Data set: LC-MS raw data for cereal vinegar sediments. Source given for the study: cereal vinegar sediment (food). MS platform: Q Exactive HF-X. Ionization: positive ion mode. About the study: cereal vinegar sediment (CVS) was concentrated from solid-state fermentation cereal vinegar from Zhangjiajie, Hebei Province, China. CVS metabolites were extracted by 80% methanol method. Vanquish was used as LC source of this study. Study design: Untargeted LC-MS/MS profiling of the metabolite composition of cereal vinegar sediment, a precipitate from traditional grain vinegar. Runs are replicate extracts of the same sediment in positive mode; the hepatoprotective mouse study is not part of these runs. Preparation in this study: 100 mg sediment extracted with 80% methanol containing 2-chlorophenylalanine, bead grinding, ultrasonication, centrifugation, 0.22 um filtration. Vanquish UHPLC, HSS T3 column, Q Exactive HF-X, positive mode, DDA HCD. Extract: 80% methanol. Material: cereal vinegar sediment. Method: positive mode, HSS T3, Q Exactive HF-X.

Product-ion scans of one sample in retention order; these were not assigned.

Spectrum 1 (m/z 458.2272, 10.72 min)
MZ = 329.149, 327.135, 299.140, 287.139, 221.904, 86.097, 70.066
Int. = 4.8, 5.2, 100.0, 5.1, 3.9, 13.8, 4.5

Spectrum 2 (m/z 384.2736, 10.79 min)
MZ = 369.130, 338.110, 324.127, 297.074, 292.102, 256.080, 255.077, 237.067, 227.082, 225.124, 167.071, 90.056, 86.097, 70.066
Int. = 3.8, 5.8, 3.2, 4.2, 3.3, 7.3, 100.0, 21.7, 37.7, 6.7, 3.1, 6.8, 3.4, 3.4

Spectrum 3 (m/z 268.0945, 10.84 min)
MZ = 268.095, 253.151, 250.109, 196.117, 195.113, 178.106, 177.103, 150.111, 136.096, 136.062, 135.092, 124.095, 123.092, 86.097
Int. = 28.6, 4.1, 4.1, 100.0, 50.6, 33.1, 17.1, 4.6, 6.6, 4.5, 7.8, 4.5, 4.9, 4.1

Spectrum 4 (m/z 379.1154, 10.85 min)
MZ = 362.103, 361.125, 333.081, 266.137, 266.093, 248.126, 238.098, 227.081, 220.133, 154.085, 153.053, 152.107, 86.097, 81.034
Int. = 3.3, 3.2, 3.2, 47.3, 32.6, 6.2, 100.0, 4.7, 4.3, 3.2, 4.2, 4.1, 4.0, 4.4

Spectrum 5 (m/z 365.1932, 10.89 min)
MZ = 365.195, 347.193, 347.109, 252.121, 252.077, 234.112, 224.082, 114.970, 81.034, 72.082
Int. = 100.0, 11.3, 6.1, 12.1, 17.8, 3.4, 13.1, 2.5, 2.9, 3.2

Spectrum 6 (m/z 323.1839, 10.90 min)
MZ = 306.077, 305.148, 281.152, 263.174, 263.140, 245.129, 222.132, 221.129, 219.114, 217.134, 203.118, 191.118, 175.124, 161.108
Int. = 7.2, 5.6, 5.2, 4.6, 79.0, 52.2, 6.2, 100.0, 7.8, 17.8, 22.7, 6.0, 39.1, 5.8

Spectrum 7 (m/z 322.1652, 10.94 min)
MZ = 304.119, 276.160, 263.140, 262.109, 245.129, 221.129, 219.113, 217.135, 203.119, 192.102, 180.102, 175.124, 174.116, 86.097
Int. = 6.3, 8.8, 70.6, 6.1, 50.8, 100.0, 6.3, 13.7, 25.0, 6.4, 5.4, 36.4, 5.5, 7.5

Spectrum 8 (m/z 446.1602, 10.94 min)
MZ = 446.160, 290.813, 272.165, 245.187, 219.078, 217.110, 216.102, 175.100, 120.081, 108.983, 87.100, 86.097, 70.066
Int. = 100.0, 3.3, 6.8, 6.8, 6.2, 3.8, 22.8, 10.8, 3.6, 3.7, 4.7, 73.7, 3.5

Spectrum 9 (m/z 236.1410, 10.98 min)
MZ = 219.151, 218.082, 208.098, 196.118, 195.115, 194.082, 190.086, 177.104
Int. = 2.3, 6.7, 2.1, 3.9, 100.0, 2.1, 10.7, 3.3

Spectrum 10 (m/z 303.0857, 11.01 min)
MZ = 285.161, 267.151, 243.150, 217.134, 216.126, 215.119, 188.132, 165.091, 160.100, 151.039, 149.060, 136.100, 109.066, 95.050
Int. = 54.9, 3.6, 36.8, 27.9, 89.0, 100.0, 6.3, 2.9, 4.3, 5.2, 7.5, 5.0, 3.1, 7.3

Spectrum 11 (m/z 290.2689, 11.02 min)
MZ = 290.270, 272.129, 272.094, 254.119, 246.114, 245.138, 244.134, 228.234, 226.124, 209.046, 200.108, 171.081, 105.070, 81.071
Int. = 93.7, 27.2, 3.5, 7.9, 4.5, 8.1, 100.0, 30.0, 26.4, 3.4, 8.6, 7.0, 3.3, 3.3

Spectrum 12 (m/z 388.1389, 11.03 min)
MZ = 388.138, 370.128, 370.082, 347.133, 346.127, 342.193, 301.105, 289.126, 274.107, 273.101, 213.051, 97.029, 86.097
Int. = 19.8, 61.6, 5.9, 3.9, 11.8, 26.0, 4.3, 4.0, 11.7, 100.0, 5.2, 3.7, 5.9
